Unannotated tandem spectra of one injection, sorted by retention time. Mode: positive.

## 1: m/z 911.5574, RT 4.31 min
154.107: 25
165.054: 25
177.112: 29
190.119: 26
199.130: 29
303.208: 28
307.135: 29
317.176: 25
363.225: 34
404.113: 29
753.419: 40
801.385: 24
898.590: 54
908.519: 45
908.584: 33
909.436: 64
909.523: 113
911.555: 1000

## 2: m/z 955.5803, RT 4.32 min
89.064: 21
133.084: 50
171.113: 19
201.137: 21
205.051: 21
465.205: 20
549.305: 26
564.281: 19
625.341: 21
797.442: 22
819.209: 19
855.475: 23
951.494: 21
952.489: 31
953.487: 37
953.551: 42
953.649: 37
955.578: 1000

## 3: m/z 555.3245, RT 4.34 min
83.084: 70
89.061: 94
133.084: 119
155.109: 76
163.107: 64
177.111: 99
184.074: 199
199.130: 69
251.171: 74
277.214: 90
291.198: 68
402.228: 66
476.779: 95
493.267: 68
552.315: 535
552.816: 200
553.312: 246
555.323: 1000

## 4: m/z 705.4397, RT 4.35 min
87.045: 17
133.083: 27
177.110: 20
221.140: 18
240.168: 15
377.156: 14
547.312: 16
587.827: 14
605.347: 15
668.369: 16
679.900: 19
702.398: 27
702.894: 21
703.336: 24
703.382: 55
703.415: 43
703.885: 20
705.439: 1000

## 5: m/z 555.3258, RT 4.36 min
89.060: 53
133.085: 74
184.075: 61
189.048: 33
193.119: 40
199.134: 91
215.125: 36
239.170: 79
263.077: 33
277.214: 39
321.247: 66
387.208: 54
456.268: 51
552.316: 397
552.364: 52
552.819: 176
553.315: 168
555.325: 1000

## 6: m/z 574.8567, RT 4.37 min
89.059: 958
101.060: 434
133.085: 860
185.116: 552
189.043: 357
199.126: 839
239.165: 916
321.241: 797
362.182: 357
463.252: 420
486.775: 748
490.785: 363
556.315: 377
565.325: 566
571.337: 377
572.351: 503
573.312: 797
573.349: 1000

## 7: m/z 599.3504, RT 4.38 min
89.060: 37
101.058: 24
133.085: 49
177.112: 40
195.139: 29
199.133: 94
215.129: 25
239.165: 33
277.214: 40
321.243: 42
500.293: 27
520.302: 25
596.341: 227
596.841: 263
597.295: 97
597.343: 91
597.849: 30
599.349: 1000

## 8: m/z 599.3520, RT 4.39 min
89.059: 43
99.080: 21
133.085: 41
177.111: 28
199.133: 97
239.166: 72
240.171: 23
277.216: 62
321.245: 43
500.286: 25
520.305: 25
520.802: 24
570.347: 42
581.358: 27
596.343: 260
596.840: 147
597.345: 111
599.351: 1000

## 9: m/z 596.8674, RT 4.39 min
89.061: 260
177.103: 275
191.119: 301
199.132: 908
215.127: 316
239.163: 541
277.217: 515
291.112: 316
321.239: 275
387.195: 260
393.204: 520
429.224: 275
508.287: 398
520.809: 296
570.358: 326
593.372: 265
594.322: 367
595.339: 1000

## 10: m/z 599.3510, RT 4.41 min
133.083: 125
151.111: 41
167.100: 40
177.109: 40
189.111: 41
199.131: 135
200.135: 53
215.131: 54
239.163: 53
277.210: 73
322.243: 44
339.257: 44
500.291: 53
570.350: 46
596.345: 342
596.844: 291
597.341: 161
599.350: 1000

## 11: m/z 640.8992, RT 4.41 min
89.057: 417
133.085: 857
177.112: 461
189.075: 379
199.135: 494
239.164: 698
277.095: 533
277.220: 401
321.242: 615
493.265: 302
522.797: 341
544.313: 335
552.314: 335
564.333: 302
564.828: 505
614.384: 1000
637.366: 357
639.359: 703

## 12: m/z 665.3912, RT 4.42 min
89.059: 25
133.085: 28
199.135: 34
239.165: 70
277.213: 29
321.241: 54
339.254: 30
566.331: 65
574.832: 27
586.343: 28
637.394: 25
645.373: 27
647.363: 27
662.380: 271
662.878: 222
663.387: 108
663.864: 52
665.390: 1000

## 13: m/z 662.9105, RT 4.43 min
89.059: 589
133.084: 424
165.131: 483
199.134: 828
233.070: 450
234.074: 371
239.162: 1000
259.090: 384
277.219: 424
339.261: 377
563.838: 417
566.332: 517
586.342: 655
586.834: 596
659.400: 351
659.853: 517
660.911: 384
661.341: 609

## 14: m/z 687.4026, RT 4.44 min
133.085: 65
163.110: 34
187.145: 29
189.042: 29
199.140: 35
239.162: 35
321.115: 32
321.245: 46
363.168: 29
666.399: 31
668.358: 45
683.895: 36
684.396: 201
684.818: 32
684.899: 230
685.339: 65
685.409: 170
687.401: 1000

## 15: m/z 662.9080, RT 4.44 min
109.101: 399
133.084: 295
199.132: 1000
233.066: 466
239.166: 626
277.211: 393
321.239: 546
479.307: 301
520.801: 338
586.840: 344
625.339: 362
627.391: 442
636.388: 478
653.375: 350
659.353: 430
660.388: 423
661.326: 405
661.367: 883

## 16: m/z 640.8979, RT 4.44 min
89.058: 442
133.086: 1000
155.103: 656
187.136: 344
199.134: 741
200.134: 338
239.165: 773
259.206: 338
277.213: 507
321.245: 442
339.245: 299
349.189: 338
393.195: 377
623.298: 377
637.353: 357
637.394: 396
638.400: 676
639.360: 929

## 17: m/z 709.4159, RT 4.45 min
89.057: 37
165.128: 32
199.135: 93
239.164: 69
277.217: 58
287.178: 38
321.247: 51
385.228: 33
610.351: 56
630.386: 47
680.406: 61
689.417: 73
706.342: 46
706.409: 228
706.908: 167
707.421: 152
707.903: 53
709.416: 1000

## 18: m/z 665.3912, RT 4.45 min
89.060: 64
133.084: 60
173.126: 33
177.111: 45
199.132: 46
233.071: 33
239.168: 46
321.248: 64
339.252: 57
363.162: 33
586.340: 45
627.293: 33
636.396: 35
662.385: 210
662.878: 205
663.391: 109
663.877: 50
665.389: 1000

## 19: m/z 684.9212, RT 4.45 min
199.133: 1000
239.167: 615
247.137: 410
277.221: 530
322.249: 453
375.194: 393
410.228: 385
475.732: 444
510.292: 401
520.787: 487
605.328: 470
658.405: 684
667.385: 393
675.375: 444
681.369: 470
681.426: 530
682.347: 538
683.404: 829

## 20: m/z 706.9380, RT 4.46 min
87.042: 389
89.059: 889
133.087: 603
149.133: 460
199.135: 587
255.166: 413
277.214: 429
321.237: 865
630.381: 817
669.364: 413
671.906: 397
680.933: 444
681.410: 468
703.412: 929
704.382: 405
704.453: 405
704.887: 452
705.417: 1000

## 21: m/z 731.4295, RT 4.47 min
133.078: 40
177.114: 46
195.100: 37
199.130: 37
215.130: 63
239.162: 42
253.111: 42
277.221: 38
321.241: 46
351.137: 45
419.230: 37
632.365: 43
712.412: 49
728.424: 157
728.926: 180
729.443: 200
729.899: 46
731.430: 1000

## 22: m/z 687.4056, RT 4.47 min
101.059: 72
133.085: 81
177.110: 95
199.134: 123
216.129: 60
239.154: 83
277.216: 109
321.239: 85
349.192: 70
537.284: 60
667.930: 66
675.400: 63
684.350: 153
684.399: 500
684.899: 266
685.296: 57
685.390: 189
687.403: 1000

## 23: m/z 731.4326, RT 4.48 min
89.064: 72
133.084: 106
177.111: 86
189.110: 93
199.131: 96
217.198: 65
233.069: 74
321.240: 72
443.725: 75
632.862: 86
702.447: 82
725.425: 63
727.890: 67
728.419: 345
728.922: 324
729.413: 332
729.924: 129
731.427: 1000

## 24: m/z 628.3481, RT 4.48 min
87.043: 70
89.060: 63
133.083: 82
201.110: 160
215.127: 189
255.151: 62
259.152: 89
309.210: 63
375.205: 60
437.232: 67
507.269: 67
537.300: 62
616.334: 59
625.060: 65
625.320: 327
625.859: 150
626.343: 259
628.340: 1000

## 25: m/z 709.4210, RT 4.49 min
89.059: 116
133.088: 186
133.113: 78
198.110: 80
215.122: 98
239.162: 146
339.260: 138
425.809: 84
650.377: 88
680.915: 162
688.905: 82
706.403: 463
706.901: 367
707.308: 164
707.375: 250
707.442: 377
707.881: 128
709.412: 1000

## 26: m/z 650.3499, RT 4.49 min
89.058: 98
133.090: 135
177.106: 100
189.114: 90
201.113: 418
215.127: 406
289.163: 129
307.183: 96
322.243: 96
388.218: 88
391.242: 90
612.393: 96
645.981: 86
647.348: 184
647.863: 156
648.359: 295
648.399: 184
650.352: 1000

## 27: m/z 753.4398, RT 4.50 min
125.098: 62
133.090: 61
183.134: 79
199.142: 66
207.057: 89
215.127: 64
266.148: 51
347.209: 71
389.000: 71
401.214: 61
654.377: 68
736.354: 55
744.381: 66
749.436: 99
750.432: 102
750.972: 148
751.428: 219
753.441: 1000

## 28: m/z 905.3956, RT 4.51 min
85.066: 27
112.921: 32
133.088: 34
153.090: 28
176.089: 24
215.128: 32
231.140: 25
257.144: 29
421.290: 26
422.197: 27
531.242: 27
661.289: 29
715.305: 27
721.414: 27
753.425: 56
901.405: 37
901.472: 35
905.398: 1000

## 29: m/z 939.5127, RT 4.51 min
89.065: 29
216.136: 25
227.126: 30
303.174: 29
312.151: 21
356.154: 34
371.167: 23
378.663: 26
383.183: 23
445.227: 26
456.189: 31
935.575: 24
936.488: 25
936.563: 25
936.788: 22
936.996: 23
937.494: 40
939.509: 1000

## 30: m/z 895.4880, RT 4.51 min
215.124: 29
216.130: 30
277.076: 31
283.085: 29
433.244: 31
462.134: 32
501.276: 29
564.791: 32
589.313: 27
622.339: 28
704.672: 32
891.451: 40
891.545: 35
891.951: 28
892.527: 33
893.513: 75
893.976: 38
895.486: 1000
